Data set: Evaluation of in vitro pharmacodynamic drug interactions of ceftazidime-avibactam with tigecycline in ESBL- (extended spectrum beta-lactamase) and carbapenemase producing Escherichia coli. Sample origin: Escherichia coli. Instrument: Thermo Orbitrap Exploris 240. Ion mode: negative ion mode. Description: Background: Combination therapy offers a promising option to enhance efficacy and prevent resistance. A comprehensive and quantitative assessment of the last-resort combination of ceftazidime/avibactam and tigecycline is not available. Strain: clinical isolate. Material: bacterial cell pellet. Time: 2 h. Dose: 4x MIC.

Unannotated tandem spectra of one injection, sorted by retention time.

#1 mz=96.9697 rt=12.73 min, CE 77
78.9592 (100); 96.9697 (33)

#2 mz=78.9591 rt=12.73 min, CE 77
78.9592 (100); 47.0883 (1)

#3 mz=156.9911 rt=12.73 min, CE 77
59.0141 (100); 47.8349 (10); 67.3026 (9); 49.0508 (9); 56.5271 (8)

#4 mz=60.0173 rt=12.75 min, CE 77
60.0173 (100)

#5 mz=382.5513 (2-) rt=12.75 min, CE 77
134.0473 (100); 96.9698 (30); 340.9939 (27); 179.2692 (25); 256.7199 (24); 121.1283 (22); 299.8409 (21); 222.8398 (21); 137.9287 (20); 105.8644 (19)

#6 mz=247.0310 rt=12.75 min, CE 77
77.0109 (100); 124.0197 (85); 64.9527 (42); 78.9593 (15); 90.0321 (11); 231.1214 (8)

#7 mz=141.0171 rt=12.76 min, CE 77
59.0139 (100)

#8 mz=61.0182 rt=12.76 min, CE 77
61.0181 (100)

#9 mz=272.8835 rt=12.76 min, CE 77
116.9287 (100); 99.9260 (37); 272.8843 (7); 75.0189 (4); 269.1034 (3); 91.0357 (3); 135.9889 (3); 177.9068 (3); 232.8673 (3)

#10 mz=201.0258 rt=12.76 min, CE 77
59.0140 (100); 93.0353 (10); 157.0361 (9); 56.0645 (6)

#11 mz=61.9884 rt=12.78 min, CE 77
61.9885 (100); 45.9935 (8)

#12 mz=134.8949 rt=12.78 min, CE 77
134.8949 (100); 99.9259 (13); 91.9331 (2); 50.0095 (1)

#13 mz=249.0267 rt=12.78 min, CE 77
124.0197 (100); 126.0152 (61); 77.0109 (58); 79.0068 (56); 66.9485 (45); 97.8826 (33); 171.9448 (33)

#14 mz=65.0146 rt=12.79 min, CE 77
65.0146 (100)

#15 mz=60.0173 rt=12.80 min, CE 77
60.0173 (100)

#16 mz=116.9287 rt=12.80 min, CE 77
116.9288 (100); 99.9260 (35); 73.0297 (29)

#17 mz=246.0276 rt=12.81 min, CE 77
77.0110 (100); 64.9526 (82); 124.0199 (66); 76.0078 (38); 153.8735 (31); 52.9146 (27)

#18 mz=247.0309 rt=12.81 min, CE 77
124.0198 (100); 77.0108 (75); 64.9526 (28); 90.0319 (13); 155.9919 (13); 122.0045 (5); 74.9953 (4)

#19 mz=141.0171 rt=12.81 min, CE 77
59.0139 (100)

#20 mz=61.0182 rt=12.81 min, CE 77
61.0182 (100)

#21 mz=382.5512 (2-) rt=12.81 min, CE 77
134.0475 (100); 339.0758 (49); 357.0883 (39); 158.9257 (35); 217.7267 (30); 138.9057 (30); 176.6656 (27)

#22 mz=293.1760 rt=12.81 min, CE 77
221.1551 (100); 220.1472 (47); 236.1056 (47); 57.9612 (8)

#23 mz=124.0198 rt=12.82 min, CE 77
94.0301 (100); 41.5079 (88)

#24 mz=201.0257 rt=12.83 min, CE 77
59.0139 (100); 121.0363 (7); 95.0650 (6); 54.0707 (5)

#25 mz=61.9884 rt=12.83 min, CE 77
61.9885 (100); 45.9935 (6)

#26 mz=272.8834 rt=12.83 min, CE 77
116.9288 (100); 99.9262 (35); 272.8843 (7); 89.8521 (5); 176.2467 (4); 63.1184 (4); 62.7887 (4)

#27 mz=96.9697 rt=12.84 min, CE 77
78.9592 (100); 96.9698 (33)

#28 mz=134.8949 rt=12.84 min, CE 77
134.8949 (100); 99.9258 (11); 46.1573 (1); 50.8787 (1); 51.6412 (1)

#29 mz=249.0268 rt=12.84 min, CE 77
124.0201 (100); 126.0159 (93); 77.0109 (79); 66.9485 (75); 79.0068 (73); 51.0241 (23)

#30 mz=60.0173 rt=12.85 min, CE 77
60.0173 (100)

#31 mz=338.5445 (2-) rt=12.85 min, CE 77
78.9591 (100); 111.0206 (22); 158.9252 (19); 155.5539 (10); 96.9703 (10); 466.2143 (9); 583.1039 (9); 204.9185 (8); 72.5924 (8); 131.5577 (8)

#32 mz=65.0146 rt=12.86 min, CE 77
65.0147 (100); 52.1923 (6)

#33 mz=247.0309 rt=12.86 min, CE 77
124.0198 (100); 77.0109 (86); 64.9527 (34); 155.9919 (14); 90.0320 (14); 74.9952 (6); 122.0043 (4)

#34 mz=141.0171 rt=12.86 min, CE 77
59.0140 (100)

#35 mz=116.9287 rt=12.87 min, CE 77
116.9288 (100); 99.9260 (38); 73.0297 (37); 104.8696 (3); 90.8694 (3)

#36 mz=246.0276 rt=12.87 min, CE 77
124.0202 (100); 77.0110 (97); 64.9527 (69); 103.1241 (40); 126.8637 (36); 155.9107 (35); 87.0388 (31)

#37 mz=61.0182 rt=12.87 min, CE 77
61.0182 (100)

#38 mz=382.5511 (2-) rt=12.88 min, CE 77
134.0482 (100); 200.0318 (31); 694.7698 (29); 174.4772 (29)

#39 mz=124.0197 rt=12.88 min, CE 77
94.0300 (100); 40.9232 (74)

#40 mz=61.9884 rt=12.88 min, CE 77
61.9885 (100); 45.9935 (7)

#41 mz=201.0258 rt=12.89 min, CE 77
59.0139 (100); 93.0350 (7); 138.9124 (6)

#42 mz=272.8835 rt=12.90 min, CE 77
116.9286 (100); 99.9258 (42); 272.8841 (7); 161.9083 (5); 159.8936 (5)

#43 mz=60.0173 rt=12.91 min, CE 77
60.0173 (100)

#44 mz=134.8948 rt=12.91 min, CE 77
134.8949 (100); 99.9259 (13); 78.9909 (1); 49.9320 (1)

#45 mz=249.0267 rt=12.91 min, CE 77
77.0109 (100); 124.0200 (89); 126.0157 (49); 66.9485 (45); 131.0798 (43); 188.9603 (40)

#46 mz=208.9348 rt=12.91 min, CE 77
94.2612 (100); 85.9859 (91); 60.0889 (86); 94.9397 (85); 74.1828 (81); 91.8366 (79)

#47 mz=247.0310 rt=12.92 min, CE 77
124.0198 (100); 77.0108 (85); 64.9526 (35); 155.9917 (15); 90.0321 (14); 74.9953 (5); 122.0043 (4)

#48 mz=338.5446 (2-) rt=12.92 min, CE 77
78.9591 (100); 158.9256 (26); 111.0202 (24); 89.0244 (13); 96.9698 (10); 142.0514 (9); 272.9566 (6); 402.9938 (5); 274.0937 (5); 100.0404 (4)

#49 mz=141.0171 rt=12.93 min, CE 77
59.0140 (100)

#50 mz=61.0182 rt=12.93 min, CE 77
61.0182 (100)

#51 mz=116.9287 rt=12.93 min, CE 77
116.9288 (100); 99.9259 (41); 73.0297 (25); 99.0087 (4)

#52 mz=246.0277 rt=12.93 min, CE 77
124.0201 (100); 64.9526 (99); 77.0112 (97); 62.0471 (64)

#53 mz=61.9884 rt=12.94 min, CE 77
61.9885 (100); 45.9935 (6)

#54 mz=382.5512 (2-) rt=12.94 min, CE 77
134.0477 (100); 656.2996 (33); 219.5604 (32); 334.0621 (30); 242.9055 (28); 208.4149 (26); 88.6455 (26); 108.1358 (25)

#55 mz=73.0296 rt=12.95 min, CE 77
73.0296 (100); 41.9672 (4)

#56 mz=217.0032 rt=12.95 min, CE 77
59.0139 (100); 174.9934 (32); 78.9592 (10); 96.9704 (8)

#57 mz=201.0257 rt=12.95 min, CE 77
59.0139 (100); 186.0254 (7); 91.9898 (6); 113.9290 (5); 52.9599 (5)

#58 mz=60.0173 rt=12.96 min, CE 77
60.0173 (100)

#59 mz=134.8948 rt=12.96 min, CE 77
134.8949 (100); 99.9261 (12); 85.6406 (1); 41.0760 (1); 64.3308 (1)

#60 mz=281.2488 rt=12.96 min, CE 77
281.2487 (100); 107.7087 (11)

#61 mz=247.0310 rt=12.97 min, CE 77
124.0197 (100); 77.0109 (78); 64.9526 (28); 155.9916 (12); 90.0320 (11); 122.0045 (4); 74.9952 (3)

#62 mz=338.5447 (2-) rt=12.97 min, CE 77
78.9591 (100); 158.9258 (23); 111.0204 (20); 89.0244 (11); 96.9698 (8); 282.0363 (7); 250.7131 (6); 272.9554 (6); 354.0575 (6); 355.7942 (5)

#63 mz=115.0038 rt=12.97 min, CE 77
71.0140 (100); 115.0039 (14)

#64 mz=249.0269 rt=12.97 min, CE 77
124.0199 (100); 126.0157 (98); 123.9845 (77); 66.9486 (72)

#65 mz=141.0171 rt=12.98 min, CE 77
59.0139 (100)

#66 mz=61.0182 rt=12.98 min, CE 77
61.0181 (100)

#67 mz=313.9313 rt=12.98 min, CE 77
61.9884 (100); 123.9995 (18); 198.6823 (18)

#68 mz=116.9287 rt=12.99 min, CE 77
116.9287 (100); 99.9259 (30); 73.0297 (24); 59.0024 (2); 88.9249 (2); 113.8490 (2)

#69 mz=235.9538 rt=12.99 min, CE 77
59.0140 (100); 92.5910 (49); 87.5287 (48); 86.0452 (38); 52.6220 (37); 113.3083 (35); 130.4220 (34)

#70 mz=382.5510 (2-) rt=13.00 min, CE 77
134.0477 (100); 186.2993 (30); 208.9224 (28); 331.9553 (28); 151.5654 (27)

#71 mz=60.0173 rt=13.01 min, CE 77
60.0173 (100)

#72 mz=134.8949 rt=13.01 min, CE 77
134.8949 (100); 99.9259 (15); 47.6685 (2); 83.2209 (1); 102.5552 (1); 50.3497 (1)

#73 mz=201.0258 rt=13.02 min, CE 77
59.0139 (100); 201.0250 (8); 175.4248 (5); 183.6469 (5); 75.4340 (4); 115.2896 (4); 83.1414 (4); 46.7194 (4); 60.3632 (4); 46.2171 (4)

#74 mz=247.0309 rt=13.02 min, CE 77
124.0197 (100); 77.0109 (78); 64.9526 (29); 90.0322 (16); 155.9917 (11); 122.0045 (5); 74.9957 (5); 139.1623 (4)

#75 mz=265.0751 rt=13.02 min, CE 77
59.0140 (100)

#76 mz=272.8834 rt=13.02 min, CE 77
116.9287 (100); 99.9260 (42); 272.8839 (10); 264.7847 (4)

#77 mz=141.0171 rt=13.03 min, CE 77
59.0139 (100)

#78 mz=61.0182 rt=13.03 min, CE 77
61.0182 (100)

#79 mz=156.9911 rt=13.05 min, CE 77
59.0140 (100); 42.7684 (9); 46.0259 (9); 146.5164 (8); 46.5069 (8); 50.6110 (7); 45.1648 (7)

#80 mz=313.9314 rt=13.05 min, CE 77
61.9885 (100); 75.2569 (21); 249.5981 (20); 94.6302 (18); 55.2971 (17); 75.9946 (17)

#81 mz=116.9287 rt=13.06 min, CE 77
116.9288 (100); 99.9261 (42); 73.0296 (23); 75.0405 (3)

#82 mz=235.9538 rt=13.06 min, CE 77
59.0139 (100); 50.7495 (44)

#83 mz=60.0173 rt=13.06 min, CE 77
60.0173 (100)

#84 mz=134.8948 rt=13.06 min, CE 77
134.8949 (100); 99.9261 (15); 117.3533 (2); 47.3691 (2); 62.1121 (1); 89.7996 (1); 51.5514 (1); 53.8096 (1)

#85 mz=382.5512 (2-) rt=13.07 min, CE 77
134.0476 (100); 339.0807 (62); 220.4301 (59); 489.4987 (55); 114.4151 (54); 205.7884 (53)

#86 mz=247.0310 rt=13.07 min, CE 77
124.0197 (100); 77.0108 (89); 64.9526 (32); 155.9923 (13); 90.0319 (9); 122.0041 (6); 157.1771 (5)

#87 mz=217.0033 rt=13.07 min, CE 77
59.0139 (100); 174.9926 (43); 59.9388 (4); 69.0834 (4)

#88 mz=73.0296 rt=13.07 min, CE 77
73.0296 (100); 49.9719 (4)

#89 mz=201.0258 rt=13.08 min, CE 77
59.0139 (100); 145.2757 (6); 178.6072 (5); 157.0350 (5); 81.5144 (5); 91.5596 (5)

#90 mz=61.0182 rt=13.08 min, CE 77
61.0182 (100)

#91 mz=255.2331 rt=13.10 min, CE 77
255.2333 (100); 53.6058 (4)

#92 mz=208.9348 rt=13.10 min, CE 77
83.5821 (100); 112.1931 (82)

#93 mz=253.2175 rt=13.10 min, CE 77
253.2191 (100); 133.8642 (13); 97.8994 (12); 70.8865 (12)

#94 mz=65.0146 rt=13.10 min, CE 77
65.0146 (100); 40.9574 (6)

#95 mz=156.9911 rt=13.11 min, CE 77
59.0139 (100); 112.9224 (9); 52.0534 (8)

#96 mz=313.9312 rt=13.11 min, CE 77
61.9884 (100); 95.1062 (23); 157.3045 (22); 70.7897 (21); 212.5675 (21)

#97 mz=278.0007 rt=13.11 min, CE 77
248.8162 (100); 233.0411 (84); 54.3588 (81); 176.3166 (81); 61.6402 (81); 113.1435 (78); 59.8369 (76); 53.1911 (76)

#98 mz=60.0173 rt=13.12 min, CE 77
60.0173 (100)

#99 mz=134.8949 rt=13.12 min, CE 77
134.8949 (100); 99.9260 (16); 95.0792 (2)

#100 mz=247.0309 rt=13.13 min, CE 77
124.0199 (100); 77.0109 (83); 64.9527 (35); 90.0318 (14); 122.0045 (9); 155.9930 (8); 136.9750 (7)
